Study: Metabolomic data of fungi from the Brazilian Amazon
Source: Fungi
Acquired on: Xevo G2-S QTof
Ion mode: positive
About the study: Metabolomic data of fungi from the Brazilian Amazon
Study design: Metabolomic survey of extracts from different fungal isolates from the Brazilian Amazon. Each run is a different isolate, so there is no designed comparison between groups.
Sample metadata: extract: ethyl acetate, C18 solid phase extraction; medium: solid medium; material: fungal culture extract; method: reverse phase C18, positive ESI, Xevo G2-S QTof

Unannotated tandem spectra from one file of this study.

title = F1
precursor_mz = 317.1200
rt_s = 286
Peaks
102.0148		3;
102.0321		2;
110.0201		3;
111.0203		3;
111.0256		1;
111.0368		1;
113.9626		1;
115.0517		1;
120.0243		2;
191.8514		1;
289.1509		1;
299.1081		16;
299.1970		1;
300.1082		4;
301.1178		1;
301.2194		1;
303.1595		1;
317.1183		100
//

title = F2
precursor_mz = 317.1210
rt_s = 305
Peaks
133.1018		15;
145.0660		13;
159.1186		14;
173.0616		27;
174.0664		11;
185.0966		6;
235.1048		6;
257.0978		7;
268.0907		19;
284.0857		16;
285.0943		32;
286.1010		16;
287.1040		5;
299.1112		44;
300.1149		9;
301.1821		5;
302.0964		26;
317.1209		100
//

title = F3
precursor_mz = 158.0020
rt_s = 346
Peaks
105.0703		3;
106.9918		100;
114.9743		4;
116.9788		5;
117.9341		3;
117.9603		7;
119.0369		3;
119.0833		3;
120.0270		3;
125.0025		9;
128.9527		3;
130.0083		4;
131.0853		5;
133.0650		12;
138.0356		6;
144.0542		7;
144.0608		3;
158.0034		8
//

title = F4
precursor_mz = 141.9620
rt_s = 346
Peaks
100.9534		17;
102.0137		71;
102.0486		26;
104.0065		16;
105.0671		18;
106.9883		30;
106.9937		34;
115.0550		91;
116.0639		18;
117.0678		62;
117.9592		12;
118.0742		33;
118.9686		18;
120.0225		100;
125.0016		18;
127.0561		26;
128.0610		29;
131.0521		19
//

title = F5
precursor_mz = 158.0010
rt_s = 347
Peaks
105.0712		5;
106.9922		100;
114.9688		3;
116.9746		10;
117.0713		3;
117.9327		8;
120.0238		4;
125.0019		16;
130.0022		3;
130.0093		3;
131.0859		5;
133.0617		3;
133.0694		3;
135.9473		5;
138.0342		3;
143.0460		3;
144.0585		5;
158.0023		20
//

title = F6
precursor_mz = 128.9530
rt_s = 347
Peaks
104.0470		12;
105.0705		62;
106.9912		100;
110.9289		14;
113.9605		38;
113.9659		28;
114.9721		24;
115.9620		36;
115.9679		22;
116.0607		23;
116.9680		14;
117.9593		23;
119.0812		12;
120.0255		24;
123.9673		12;
124.9962		12;
125.0009		31;
125.0076		13
//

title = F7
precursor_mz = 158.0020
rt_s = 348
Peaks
102.0335		3;
105.0717		4;
106.9928		100;
107.9516		7;
111.0215		3;
115.0546		7;
116.9772		7;
117.9368		5;
119.0835		3;
125.0025		27;
130.0087		7;
131.0493		2;
131.0844		6;
133.0669		3;
135.9458		5;
138.0693		3;
144.0587		12;
158.0030		23
//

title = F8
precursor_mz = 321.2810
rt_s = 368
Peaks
102.0133		39;
102.0338		93;
105.0691		31;
110.0192		61;
111.0203		100;
112.0178		38;
115.0532		19;
117.0690		23;
119.0837		11;
120.0241		39;
125.9830		12;
128.9493		33;
144.0531		15;
145.0593		12;
189.0699		18;
206.0698		22;
217.0609		14;
234.0654		22
//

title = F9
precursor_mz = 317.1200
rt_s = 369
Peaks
102.0352		1;
127.1086		2;
141.1301		1;
169.1197		2;
173.0594		3;
174.0693		1;
187.1301		1;
275.2691		1;
276.1000		2;
285.2516		5;
291.0978		1;
299.1047		100;
299.2008		2;
300.1073		19;
301.1111		2;
303.2290		1;
303.2659		10;
317.1159		95
//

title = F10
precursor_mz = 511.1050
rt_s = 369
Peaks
117.0544		58;
318.0503		27;
335.0533		29;
349.0667		28;
405.0736		76;
419.0876		57;
423.0836		100;
427.0778		90;
428.0786		42;
433.0676		54;
434.0734		29;
447.0864		67;
448.0868		35;
451.0780		71;
453.0594		26;
469.0851		55;
470.0945		26;
493.0877		52
//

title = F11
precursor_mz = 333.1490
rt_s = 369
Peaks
102.0122		4;
102.0338		7;
110.0199		7;
111.0194		5;
112.0173		3;
120.0240		4;
125.9878		2;
130.0091		1;
159.0804		22;
160.0827		3;
175.0757		8;
176.0768		1;
193.0858		1;
275.1613		2;
292.0018		8;
305.1158		11;
306.1206		3;
333.1477		100
//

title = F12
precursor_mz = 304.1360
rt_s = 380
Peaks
125.0971		58;
151.1120		32;
161.0632		29;
162.1391		28;
203.1430		27;
217.0857		100;
218.0893		51;
227.1792		45;
228.1869		29;
233.1176		22;
245.1921		49;
246.1947		32;
257.2329		25;
262.1474		44;
267.2118		46;
268.2165		52;
285.2283		33;
286.2254		56
//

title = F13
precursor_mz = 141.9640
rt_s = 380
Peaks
102.0111		100;
102.0325		8;
102.9951		9;
103.0523		6;
103.9553		7;
107.0896		7;
115.0566		28;
116.0566		7;
117.0667		11;
117.0720		11;
120.0230		55;
121.0279		7;
121.9686		10;
127.0532		12;
128.0609		39;
129.0710		13;
130.0758		7;
132.0625		7
//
